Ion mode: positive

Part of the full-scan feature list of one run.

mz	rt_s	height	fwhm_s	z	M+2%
145.954	403	6.7e1	59	-	-
111.017	405	6.7e1	6	-	-
112.015	405	3.0e1	10	-	-
140.994	406	4.9e1	19	-	-
141.959	408	6.1e1	8	-	-
142.989	409	2.7e1	13	-	-
182.964	412	2.5e1	23	-	-
139.989	414	3.0e1	11	-	-
128.951	416	2.4e1	36	-	-
140.952	420	5.3e1	39	-	-
111.018	423	5.3e1	11	-	-
138.979	426	6.6e1	149	-	-
182.959	427	2.7e1	7	1	-
141.957	428	5.5e1	24	-	-
186.965	431	6.1e1	9	-	-
140.995	432	5.5e1	7	-	-
145.954	436	6.6e1	57	-	-
117.960	437	9.5e1	421	-	-
114.971	437	2.3e1	14	-	-
435.114	440	5.7e1	10	-	-
322.988	440	5.6e1	12	-	-
396.219	440	3.9e1	12	-	-
127.039	442	2.3e1	12	-	-
158.961	443	1.1e2	304	-	-
322.994	443	4.6e1	8	-	-
154.967	443	3.5e1	70	-	-
184.985	445	6.5e1	86	-	-
125.965	447	3.1e1	75	-	-
141.959	449	6.3e1	21	-	-
112.958	453	2.7e1	29	-	-
145.951	454	5.7e1	10	-	-
100.960	454	2.5e1	4	-	-
182.963	459	3.1e1	11	-	-
141.962	462	5.3e1	10	-	-
138.977	464	5.6e1	14	-	-
138.979	465	5.8e1	7	-	-
140.993	465	5.4e1	30	-	-
111.018	468	6.7e1	14	-	-
139.987	468	3.8e1	37	-	-
141.958	473	5.1e1	15	-	-
523.118	479	3.6e1	19	-	-
408.988	481	6.4e1	12	-	-
482.227	481	5.8e1	14	-	-
518.119	481	4.9e1	8	-	-
335.054	481	3.6e1	15	-	-
138.978	482	5.9e1	33	-	-
141.961	484	5.2e1	9	-	-
140.990	484	5.0e1	6	-	-
112.015	484	2.8e1	5	-	-
128.952	487	2.6e1	30	-	-
135.971	487	2.3e1	14	-	-
145.952	488	5.7e1	5	-	-
317.049	488	3.4e1	15	-	-
335.059	488	3.0e1	18	-	-
447.188	488	2.7e1	12	-	-
410.981	489	2.8e1	14	-	-
111.018	490	1.3e2	5	-	-
186.961	493	5.3e1	11	-	-
138.981	496	6.1e1	6	-	-
228.194	496	6.0e1	15	-	-
112.957	496	2.3e1	26	-	-
114.963	498	2.4e1	16	-	-
140.951	500	4.2e1	23	-	-
145.954	501	6.6e1	20	-	-
100.959	502	2.3e1	26	-	-
141.959	505	5.2e1	18	-	-
138.980	507	5.5e1	4	-	-
140.991	507	5.2e1	28	-	-
133.973	513	4.3e1	28	-	-
139.989	513	3.9e1	34	-	-
138.979	514	6.5e1	53	-	-
154.965	515	2.4e1	12	-	-
317.047	516	2.4e1	13	-	-
125.964	517	3.0e1	29	-	-
335.058	517	2.7e1	16	-	-
607.157	518	3.5e1	9	-	-
390.975	518	3.0e1	9	-	-
568.255	518	2.9e1	7	-	-
111.017	519	1.1e2	4	-	-
101.009	519	4.9e1	343	-	-
112.016	519	4.9e1	7	-	-
137.964	519	4.6e1	132	-	-
139.987	519	3.5e1	8	-	-
145.952	521	5.2e1	5	-	-
113.964	523	7.3e1	195	-	-
141.956	524	4.7e1	15	-	-
145.954	525	6.8e1	21	-	-
154.964	525	3.3e1	14	-	-
140.953	526	4.7e1	11	-	-
182.961	527	2.5e1	9	-	-
186.954	529	4.1e1	16	-	-
154.970	533	2.7e1	12	-	-
139.988	535	3.5e1	11	-	-
142.987	537	2.8e1	9	-	-
111.017	538	8.8e1	5	-	-
466.219	539	1.9e2	17	1	9
404.204	539	1.8e2	17	-	-
489.102	539	1.5e2	17	1	-
389.182	539	6.6e1	9	-	-
432.233	539	5.1e1	9	-	-
369.167	539	4.7e1	13	-	-
140.950	539	3.3e1	33	-	-
267.121	540	8.2e1	16	-	-
419.224	540	5.1e1	11	-	-
415.127	540	4.1e1	6	1	-
471.248	540	3.9e1	7	-	-
487.106	540	3.0e1	7	-	-
121.064	541	2.0e2	17	-	-
486.095	541	4.7e1	7	-	-
325.037	541	4.2e1	10	-	-
409.161	542	3.7e1	14	-	-
112.014	544	5.9e1	5	-	-
355.106	546	2.5e1	15	-	-
418.219	547	2.0e2	19	-	-
105.069	547	1.1e2	18	-	-
172.973	547	2.3e1	12	-	-
387.173	548	1.1e3	17	1	7
474.244	548	2.1e2	16	1	-
323.040	548	1.0e2	16	-	-
488.259	548	8.3e1	17	-	-
790.374	548	6.0e1	16	-	-
369.160	548	3.6e1	7	-	-
487.093	548	3.0e1	5	-	-
154.967	548	2.9e1	8	-	-
415.132	548	2.6e1	7	-	-
491.099	549	6.9e1	15	-	-
405.203	549	4.9e1	11	-	-
486.101	549	4.4e1	9	-	-
325.035	549	3.8e1	5	-	-
409.157	549	3.0e1	7	-	-
471.242	549	2.8e1	6	-	-
122.068	549	2.6e1	17	-	-
202.984	549	2.5e1	16	-	-
482.104	549	2.3e1	5	-	-
281.102	550	5.1e1	6	1	-
222.049	550	4.1e1	16	2	-
187.921	551	2.2e1	10	-	-
112.016	552	3.3e1	7	-	-
277.181	556	2.9e1	9	-	-
182.963	556	2.5e1	16	-	-
135.970	560	2.4e1	38	-	-
139.985	563	3.7e1	22	-	-
154.964	563	2.2e1	18	-	-
111.017	565	9.2e1	9	-	-
141.959	565	5.8e1	67	-	-
112.015	565	3.0e1	18	-	-
140.991	566	5.4e1	11	-	-
140.952	571	3.0e1	4	-	-
154.967	571	2.3e1	38	-	-
100.507	573	2.6e2	549	-	-
111.017	573	1.2e2	6	-	-
187.923	573	2.5e1	38	-	-
112.015	574	4.3e1	6	-	-
243.886	575	3.0e1	10	-	-
114.967	576	2.6e1	15	-	-
140.952	583	3.8e1	17	-	-
187.928	585	2.4e1	9	-	-
145.954	586	6.2e1	80	1	-
125.963	587	2.7e1	17	-	-
186.981	588	3.8e1	9	-	-
243.882	588	3.4e1	4	-	-
187.922	590	2.6e1	12	-	-
133.975	591	4.8e1	117	-	-
113.964	592	7.0e1	74	-	-
140.989	593	6.3e1	28	-	-
111.017	597	1.1e2	10	-	-
112.015	597	4.6e1	11	-	-
182.964	603	2.7e1	15	-	-
187.925	604	3.0e1	5	-	-
182.960	604	2.4e1	6	-	-
191.178	607	9.9e1	14	1	-
117.958	607	5.9e1	11	-	-
135.115	609	7.6e1	15	-	-
186.970	609	4.9e1	11	-	-
332.278	609	4.7e1	15	-	-
209.189	609	3.4e1	13	1	-
243.885	609	2.8e1	10	-	-
140.949	609	2.7e1	23	-	-
153.126	609	2.4e1	17	-	-
346.292	610	7.0e1	17	1	7
113.961	610	6.6e1	11	-	-
297.241	610	5.0e1	16	-	-
337.232	611	2.3e1	10	-	-
111.017	614	1.6e2	4	-	-
112.016	614	6.3e1	5	-	-
182.962	614	2.4e1	6	-	-
138.978	617	6.2e1	247	-	-
140.952	618	2.7e1	17	-	-
390.323	618	2.3e1	16	-	-
253.212	620	4.4e1	4	-	-
139.987	621	4.0e1	38	-	-
125.963	621	2.3e1	14	-	-
184.986	624	6.0e1	6	-	-
142.991	624	2.3e1	20	-	-
117.961	629	6.6e1	13	-	-
243.881	630	3.0e1	7	-	-
114.959	632	2.4e1	7	-	-
186.970	633	5.7e1	12	-	-
137.964	636	3.1e1	56	-	-
182.964	636	2.5e1	40	-	-
